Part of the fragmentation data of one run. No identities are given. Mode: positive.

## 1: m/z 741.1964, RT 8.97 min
mz,intensity
147.0653,13
149.0449,41
167.0570,33
225.0431,28
239.0948,19
281.0507,15
299.0631,100
300.0625,19
301.0629,20
326.9688,14
355.0703,15
359.0298,39
415.0374,22
429.0908,21

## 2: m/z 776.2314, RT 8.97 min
mz,intensity
167.0555,39
223.0644,31
225.0432,34
266.9970,48
268.9778,34
281.0518,61
285.0117,53
299.0624,100
355.0694,99
356.0721,37
359.0265,26
371.1007,78
372.1005,42
431.0876,30

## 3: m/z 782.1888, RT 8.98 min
mz,intensity
99.0800,47
225.0466,26
281.0540,36
283.0432,27
301.0672,23
356.0668,30
357.0731,23
371.1056,25
372.1048,53
374.1041,26
430.0898,23
431.0912,22
617.5091,28
782.1878,100

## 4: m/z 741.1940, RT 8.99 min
mz,intensity
149.0442,17
167.0557,33
225.0447,14
239.0956,21
281.0492,15
299.0641,100
300.0656,30
301.0604,25
355.0727,21
359.0288,30
415.0381,21
429.0913,29
503.1115,16
504.1145,13

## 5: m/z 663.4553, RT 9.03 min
mz,intensity
264.2643,19
278.2861,35
279.2876,23
327.0771,51
328.0862,24
383.1385,40
439.2085,46
440.2142,26
495.2706,22
496.2748,30
551.3265,38
607.3916,100
608.3970,27
663.4481,58

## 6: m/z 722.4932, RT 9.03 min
mz,intensity
184.0703,17
327.0779,65
383.1443,49
384.1455,17
439.2019,100
440.2190,16
495.2669,93
496.2616,31
497.2700,19
551.3304,34
608.4084,38
663.4479,94
664.4611,46
685.4476,17

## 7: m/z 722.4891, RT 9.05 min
mz,intensity
327.0769,42
383.1411,42
384.1447,19
439.2011,57
440.2082,15
495.2652,72
496.2769,34
551.3292,15
552.3354,17
607.3881,30
608.3965,17
663.4540,100
664.4566,29
665.4739,15

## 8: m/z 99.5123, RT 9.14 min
mz,intensity
78.9962,6
79.9961,9
87.9416,5
88.0043,53
97.0097,100
98.0018,9

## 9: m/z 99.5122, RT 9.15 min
mz,intensity
78.9987,14
88.0039,61
89.0071,7
92.9463,8
97.0097,100
98.0107,8

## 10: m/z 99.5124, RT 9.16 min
mz,intensity
79.9969,16
88.0024,70
97.0102,100
98.0063,32

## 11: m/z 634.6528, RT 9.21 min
mz,intensity
80.9467,8
107.0858,8
265.2703,8
266.2844,100
267.2863,11
268.2994,21
283.2670,15
284.2914,12
368.3918,27
483.2870,9
616.6334,33
617.6456,34
632.4498,8
634.6566,59

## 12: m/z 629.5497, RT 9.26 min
mz,intensity
123.1156,12
133.0875,19
181.9896,8
227.1293,16
228.1712,9
264.2771,18
266.2843,32
267.2867,9
283.2600,15
325.3026,8
368.3888,13
610.6099,12
616.6338,13
629.5535,100

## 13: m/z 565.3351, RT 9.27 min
mz,intensity
108.0842,5
177.0929,5
182.0283,5
281.2884,6
282.2789,14
308.3112,6
310.3093,20
311.3140,5
327.3386,6
328.3428,7
331.1335,6
337.1138,8
563.2587,9
565.3342,100

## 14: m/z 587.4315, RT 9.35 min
mz,intensity
79.0647,12
87.0446,47
99.0786,16
101.0957,12
108.0862,34
115.0776,38
117.0919,100
118.0995,8
137.1097,10
157.1273,11
166.1284,11
175.1339,36
233.1776,16
291.2203,13

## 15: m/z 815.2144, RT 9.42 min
mz,intensity
149.0460,48
225.0444,51
239.0955,84
264.2671,42
267.0019,31
281.0488,46
283.0377,35
285.0084,48
299.0650,100
300.0623,34
355.0721,77
356.0717,65
359.0287,50
373.0828,41

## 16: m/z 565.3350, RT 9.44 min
mz,intensity
109.1034,5
121.1031,4
151.1134,5
157.0158,4
229.1034,4
265.2499,7
281.3028,8
282.2922,11
299.3043,6
309.3207,4
310.3123,5
327.3386,4
549.3292,4
565.3353,100

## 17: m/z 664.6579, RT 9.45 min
mz,intensity
81.0716,9
82.0638,12
203.1804,7
251.0411,9
252.2699,9
264.2686,100
278.2856,20
282.2836,18
367.3379,15
399.1841,9
551.3186,8
646.5862,7
646.6530,44
647.6542,25

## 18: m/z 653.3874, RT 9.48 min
mz,intensity
95.0864,4
123.0403,4
227.0906,3
247.2395,4
264.2715,15
266.2914,7
284.2928,12
309.2787,5
337.1073,31
338.1053,5
634.6546,22
635.6600,4
651.5615,6
653.3892,100

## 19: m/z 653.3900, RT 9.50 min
mz,intensity
99.0854,4
123.1163,5
264.2707,9
265.2676,5
266.2878,9
284.2932,14
337.1041,39
350.3513,4
632.6198,6
633.6436,4
634.6567,27
635.6519,11
651.5511,7
653.3869,100

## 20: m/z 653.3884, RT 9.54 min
mz,intensity
264.2711,15
265.2540,6
266.2850,17
282.2831,6
284.2953,10
337.0998,38
338.1147,12
368.3882,11
632.6366,8
634.6553,23
635.6564,9
651.5480,6
651.5805,5
653.3852,100

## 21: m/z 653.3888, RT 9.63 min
mz,intensity
95.0849,5
155.0314,5
263.2121,4
264.2663,18
265.2580,11
267.2834,4
284.2924,4
337.1028,20
338.1083,18
368.3859,8
369.3863,10
632.6288,8
634.6447,15
653.3887,100

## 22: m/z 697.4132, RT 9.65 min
mz,intensity
118.0838,4
119.9815,4
123.0445,4
127.0897,4
150.1324,4
209.0084,5
265.2784,6
287.1179,5
292.2934,8
300.2891,4
337.1156,4
695.4468,6
695.5699,9
697.4177,100

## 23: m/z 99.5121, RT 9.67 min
mz,intensity
79.0005,34
88.0050,74
88.1235,24
89.0490,13
97.0087,100
98.0018,75

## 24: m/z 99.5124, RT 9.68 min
mz,intensity
79.0023,14
84.9962,26
88.0038,71
92.9349,13
93.0019,28
97.0086,100
98.0106,40

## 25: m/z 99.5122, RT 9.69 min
mz,intensity
78.9979,18
81.0696,8
88.0045,48
88.0786,11
89.0032,13
92.9473,5
97.0107,100
97.0799,9
98.0085,32

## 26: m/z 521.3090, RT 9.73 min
mz,intensity
133.0854,6
139.0058,6
149.0454,11
197.0766,7
207.0335,8
223.0475,10
225.0447,10
226.0897,6
239.1004,9
281.0545,9
284.0441,6
293.2133,6
300.0602,7
521.3096,100

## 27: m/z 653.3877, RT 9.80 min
mz,intensity
155.0715,6
252.2717,10
264.2697,100
265.2712,11
282.2809,10
284.2888,4
311.2955,6
337.1072,18
349.3457,6
563.3792,7
614.6318,5
632.6324,30
633.6349,17
653.3932,73

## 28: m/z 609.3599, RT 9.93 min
mz,intensity
119.0658,4
137.1111,4
170.0827,4
213.1933,4
236.2346,6
250.2563,4
264.2700,6
265.2572,11
268.3028,17
269.3041,4
283.2639,5
325.3159,7
590.5917,7
609.3636,100

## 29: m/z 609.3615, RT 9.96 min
mz,intensity
167.1879,4
184.8893,4
236.2369,7
236.2600,6
250.2520,5
268.3023,13
271.1171,7
283.2625,4
299.1435,4
325.3093,8
340.3604,6
342.3636,4
563.3630,4
609.3618,100

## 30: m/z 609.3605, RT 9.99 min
mz,intensity
100.0469,6
115.0725,6
250.2528,13
268.2999,14
269.3041,13
271.1219,9
286.3091,8
295.1502,8
325.3096,8
340.3629,8
359.1696,6
537.2738,7
590.6368,12
609.3655,100

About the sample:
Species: Homo sapiens
Mass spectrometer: maXis
Study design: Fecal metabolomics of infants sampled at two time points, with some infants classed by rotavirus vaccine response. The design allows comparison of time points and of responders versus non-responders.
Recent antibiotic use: <6 months
Extract: ethanol extraction
Material: stool
Clinical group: rotavirus vaccine responder
Project: CMI - UVA Fecal Metabolomics 10.11.2018
